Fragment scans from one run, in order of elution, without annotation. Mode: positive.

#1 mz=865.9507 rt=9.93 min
279.231:10 314.285:7 547.477:12 548.488:9 549.487:67 550.490:100 551.505:38 552.505:67 565.470:14 566.488:17 574.489:9 575.502:14 576.491:33 577.512:57 578.516:78 579.530:15 580.535:8 591.491:43 592.497:77 593.509:9 594.496:7 604.532:18 605.540:35 606.536:19 609.444:10 805.584:7 848.729:48 848.784:12

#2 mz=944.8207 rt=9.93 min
311.236:4 337.273:5 597.484:7 599.500:100 601.516:4 617.509:9 623.502:8 625.509:12 631.561:6 645.538:6 647.499:51 649.516:3 927.738:31

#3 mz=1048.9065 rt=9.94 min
264.268:7 586.588:5 604.596:14 630.613:5 1030.891:100 1048.902:42

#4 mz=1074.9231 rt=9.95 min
264.268:5 612.601:6 630.613:18 648.624:4 1056.908:100 1074.917:43

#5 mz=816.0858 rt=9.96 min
184.073:100 186.074:10 477.451:16 505.490:10 516.503:27 518.519:20 543.431:10 547.466:23 549.487:42 551.505:19 635.644:15 797.689:19 798.758:53

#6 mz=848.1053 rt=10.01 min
546.460:6 547.466:22 548.473:58 549.478:87 550.482:72 551.493:15 552.494:11 572.473:7 573.481:24 574.489:61 575.493:100 576.496:88 577.509:7 578.510:6 600.504:14 601.509:33 602.512:34 603.522:6 604.528:7 812.708:7 830.719:54 845.024:4

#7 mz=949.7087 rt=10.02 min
237.220:2 263.237:4 319.261:2 337.271:4 517.467:1 525.462:2 547.470:3 571.468:8 573.482:18 574.492:2 574.849:2 575.049:3 575.497:8 599.497:19 600.494:2 601.507:7 602.511:5 603.518:2 604.528:2 650.522:2 651.529:4 652.527:3 835.711:2 853.717:10 889.627:2 914.836:2 932.778:4 949.721:100

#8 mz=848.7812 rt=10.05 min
59.063:7 263.233:5 547.469:15 548.470:38 549.477:60 550.482:89 551.489:67 552.492:25 553.495:12 572.464:6 573.477:24 574.485:61 575.488:100 576.497:76 577.499:62 578.514:14 579.526:13 600.500:5 601.506:18 602.511:35 603.516:28 604.524:5 663.608:4 813.701:9 830.722:9 831.718:99

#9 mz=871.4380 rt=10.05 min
261.222:4 263.237:5 337.273:3 571.469:21 572.473:7 573.483:100 574.487:32 575.499:31 576.503:10 597.484:16 598.489:6 599.498:78 600.504:27 601.515:6 835.711:4 853.721:32 854.724:22

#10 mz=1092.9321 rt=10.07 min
264.268:4 630.613:17 648.625:14 1074.918:100 1092.929:25

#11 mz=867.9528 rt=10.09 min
549.477:7 550.493:22 551.495:44 552.499:48 574.484:22 576.494:37 578.522:60 579.507:36 579.538:34 580.538:23 593.515:23 594.519:8 594.553:23 596.465:8 606.561:8 608.563:31 799.662:18 850.673:68 850.735:100 850.804:36

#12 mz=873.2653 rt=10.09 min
263.234:3 571.470:3 572.472:13 573.479:35 574.488:65 575.494:100 576.503:41 577.507:43 597.485:8 598.489:30 599.494:50 600.503:33 601.508:43 602.517:4 603.525:6 837.719:7 855.730:67

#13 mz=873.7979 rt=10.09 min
59.063:3 261.221:3 263.233:4 572.473:7 573.479:26 574.487:55 575.494:91 576.499:100 577.506:45 578.510:33 597.484:3 598.488:17 599.492:45 600.498:63 601.508:37 602.512:39 603.523:6 604.529:6 838.720:10 855.736:6 856.735:97

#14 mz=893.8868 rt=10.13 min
283.184:4 309.282:6 550.488:8 575.476:6 575.501:13 576.498:6 576.511:35 577.516:22 578.494:6 578.518:34 580.519:11 589.474:11 593.511:6 594.507:14 597.494:9 605.546:4 606.547:14 619.509:32 620.547:30 708.608:12 825.679:45 825.708:12 858.725:31 876.721:7 876.770:47 876.798:12 879.740:100 893.874:7

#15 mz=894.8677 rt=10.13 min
293.226:4 311.238:9 549.486:100 575.501:11 577.516:4 595.471:3 597.483:4 621.486:28 623.500:25 877.726:16

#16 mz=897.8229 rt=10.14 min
261.222:6 263.237:5 337.274:5 339.289:3 550.488:3 574.488:4 575.499:4 576.504:7 597.485:36 598.488:61 599.499:76 600.502:100 601.516:36 602.518:60 603.531:4 604.533:7 624.504:5 626.519:7 862.730:13 880.741:93 894.881:6

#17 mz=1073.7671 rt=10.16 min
116.969:5 195.037:100 1073.773:73

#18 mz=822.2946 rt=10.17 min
521.454:13 522.458:24 523.470:25 524.474:45 547.471:47 548.474:100 549.485:50 550.489:94 551.492:5 575.501:30 576.505:75 577.509:6 578.518:7 604.533:3 804.711:5

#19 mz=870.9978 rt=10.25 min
285.222:5 311.261:3 313.275:9 523.469:6 549.482:16 551.503:56 571.468:20 573.485:100 575.500:34 577.521:8 597.487:51 599.502:62 601.521:8 603.529:6 605.551:3 685.619:3 835.714:8 853.719:41

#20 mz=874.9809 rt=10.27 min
263.237:5 264.241:4 573.485:15 574.489:45 575.496:74 576.504:97 577.507:100 578.520:13 579.523:14 599.502:19 600.505:64 601.509:80 602.520:37 603.523:44 839.735:9 857.745:73 871.954:5

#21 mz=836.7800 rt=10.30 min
264.239:3 535.471:8 536.472:23 537.480:39 538.488:53 539.491:52 548.472:7 549.479:15 550.490:23 551.493:20 561.485:20 562.487:84 563.492:100 564.504:38 565.506:40 575.499:18 576.505:68 577.507:82 578.522:8 579.523:7 590.521:10 591.526:13 819.729:6

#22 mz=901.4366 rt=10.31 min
599.500:17 600.504:61 601.510:91 602.519:88 603.523:100 604.531:16 605.537:10 865.748:5 883.761:49 884.764:7

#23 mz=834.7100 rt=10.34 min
313.273:4 339.289:3 523.470:7 535.471:27 537.486:61 547.469:10 549.485:30 551.501:13 561.485:100 563.499:36 575.501:77 577.515:50 589.515:10 817.721:3

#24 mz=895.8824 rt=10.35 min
149.127:3 163.143:3 251.233:9 263.242:4 265.243:6 339.290:4 573.483:25 575.487:5 587.500:76 589.515:100 590.518:4 597.493:5 598.488:6 599.499:37 601.515:87 603.539:10 613.517:6 615.529:18 827.717:14 851.734:3 869.718:3 869.742:9 869.788:6 878.716:8 895.880:5

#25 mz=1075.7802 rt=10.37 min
116.969:10 195.036:100 880.731:8 881.738:25 881.792:6 1075.780:93

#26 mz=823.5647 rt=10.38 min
523.470:19 524.473:21 549.486:83 550.489:100 551.501:32 552.505:38 577.515:20 578.519:27

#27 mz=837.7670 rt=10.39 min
59.064:1 537.487:7 538.495:10 549.485:7 550.486:13 555.478:1 563.503:6 564.504:17 565.494:1 565.520:1 566.522:7 575.493:2 577.511:4 578.515:11 581.514:2 591.514:1 591.554:1 592.533:6 820.749:1 835.055:1 837.764:100

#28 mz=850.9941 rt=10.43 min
549.483:9 550.489:23 551.495:32 552.505:30 553.508:31 575.501:23 576.505:82 577.508:100 578.520:20 579.523:25 604.536:3 605.539:5 833.745:4

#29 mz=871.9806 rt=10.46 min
184.074:6 573.469:4 573.494:20 574.466:18 574.497:100 575.502:29 576.511:11 599.501:22 599.528:11 600.513:44 601.515:26 686.605:8 854.727:31

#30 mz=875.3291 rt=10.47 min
263.237:3 573.486:4 575.500:100 576.505:11 577.516:81 578.521:8 601.516:94 602.522:10 603.531:17 857.755:11

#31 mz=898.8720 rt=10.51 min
551.498:8 575.497:3 577.516:10 599.500:62 601.514:100 603.531:6 625.511:8 863.749:4 881.756:31

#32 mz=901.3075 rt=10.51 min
263.238:5 265.253:5 339.290:5 599.502:24 601.515:100 602.527:11 603.530:83 604.541:6 605.545:4 627.533:4 865.761:5 883.770:30

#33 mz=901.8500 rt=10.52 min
263.238:7 264.241:3 265.254:6 339.290:6 340.293:4 576.504:4 578.521:4 599.502:19 600.505:30 601.515:80 602.518:100 603.531:60 604.534:71 605.552:4 606.549:7 627.532:3 628.536:7 630.551:3 866.764:11 884.772:62 898.906:8

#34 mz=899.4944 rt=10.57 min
237.093:3 263.238:4 337.275:4 577.521:6 599.500:60 600.500:22 601.521:100 602.515:32 603.543:5 604.540:13 881.749:10 882.753:16 883.753:6

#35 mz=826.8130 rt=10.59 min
551.499:28 552.504:95 553.507:100

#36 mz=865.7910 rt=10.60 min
59.062:5 239.237:5 265.254:3 313.276:5 339.287:2 549.466:2 549.487:11 551.498:41 565.511:3 566.519:7 575.653:3 575.705:3 577.515:52 578.492:2 578.527:2 579.089:4 579.531:12 583.538:2 590.551:2 591.526:4 591.543:2 592.515:3 593.542:3 603.534:2 605.546:2 606.549:2 865.788:100

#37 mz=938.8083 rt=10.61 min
80.054:9 591.528:5 600.514:5 617.539:8 855.743:4 856.737:100 935.726:5 938.813:50

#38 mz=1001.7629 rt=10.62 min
116.972:3 143.117:2 195.034:58 577.522:13 578.535:6 603.541:23 603.570:3 907.785:7 919.720:4 919.769:9 924.693:7 941.741:17 941.773:5 941.802:3 984.660:6 984.692:13 984.713:6 984.736:4 1001.754:100

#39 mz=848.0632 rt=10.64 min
547.471:10 548.467:62 549.484:42 550.474:7 550.500:10 573.470:40 573.500:60 574.494:50 575.501:57 576.511:100 662.610:14

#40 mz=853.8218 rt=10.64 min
551.499:9 552.504:27 553.506:39 554.512:27 577.514:10 578.518:50 579.523:100 580.527:76

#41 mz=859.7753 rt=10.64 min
561.510:4 575.486:3 575.516:3 577.514:60 579.539:4 603.535:38 859.767:100

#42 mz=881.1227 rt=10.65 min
577.510:10 578.519:35 579.522:75 580.527:100 581.528:63 582.539:5 604.537:14 605.536:42 606.542:59 607.547:44 863.783:8

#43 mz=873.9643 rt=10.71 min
184.073:9 573.486:24 574.490:52 575.503:54 576.505:100 577.517:6 578.522:6 591.534:7 599.500:19 600.504:42 601.517:22 602.520:49 603.529:5 688.631:12 856.743:37

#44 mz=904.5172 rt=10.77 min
601.517:12 602.521:25 603.532:51 604.536:100 605.544:29 606.551:22 607.554:4 630.553:4 886.790:6

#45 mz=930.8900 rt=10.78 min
599.501:4 600.503:15 601.514:41 602.520:52 603.525:57 604.535:17 605.541:19 606.549:7 607.553:8 628.536:9 629.545:30 630.552:67 631.557:100 632.567:61 633.571:75 634.582:4 635.585:4 657.568:3 895.794:6 913.810:51 927.848:4

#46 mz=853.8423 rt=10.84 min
551.501:32 552.505:57 579.532:48 580.536:100 780.758:3

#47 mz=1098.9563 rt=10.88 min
195.034:2 237.084:6 261.224:1 497.424:2 521.451:1 523.471:1 543.449:1 545.456:7 547.473:7 549.484:6 551.510:1 571.467:10 573.485:9 575.498:11 577.517:3 599.499:2 601.513:4 603.532:1 799.670:9 801.680:4 807.693:2 825.692:22 827.703:25 853.719:5 910.772:1 936.792:3 1081.922:2 1098.953:100

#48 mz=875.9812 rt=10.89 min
575.502:48 576.503:100 577.519:28 578.519:54 601.518:28 602.519:65 603.531:10 604.535:23 690.642:3 825.805:5 858.770:14

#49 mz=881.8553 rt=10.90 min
551.502:6 552.504:8 553.515:4 577.514:12 578.518:44 579.525:93 580.529:100 581.538:67 582.542:43 605.551:8 606.549:42 607.554:85 608.557:87 864.788:3

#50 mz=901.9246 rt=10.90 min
601.518:52 602.520:100 603.531:27 604.534:52 884.769:18

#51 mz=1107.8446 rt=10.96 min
116.968:5 195.036:100 601.517:5 629.547:5 657.581:6 659.596:7 1107.847:71

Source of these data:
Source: Mus musculus
Genotype: db/m control
Method: positive ion mode
Material: Sciatic Nerve
Health: control
Data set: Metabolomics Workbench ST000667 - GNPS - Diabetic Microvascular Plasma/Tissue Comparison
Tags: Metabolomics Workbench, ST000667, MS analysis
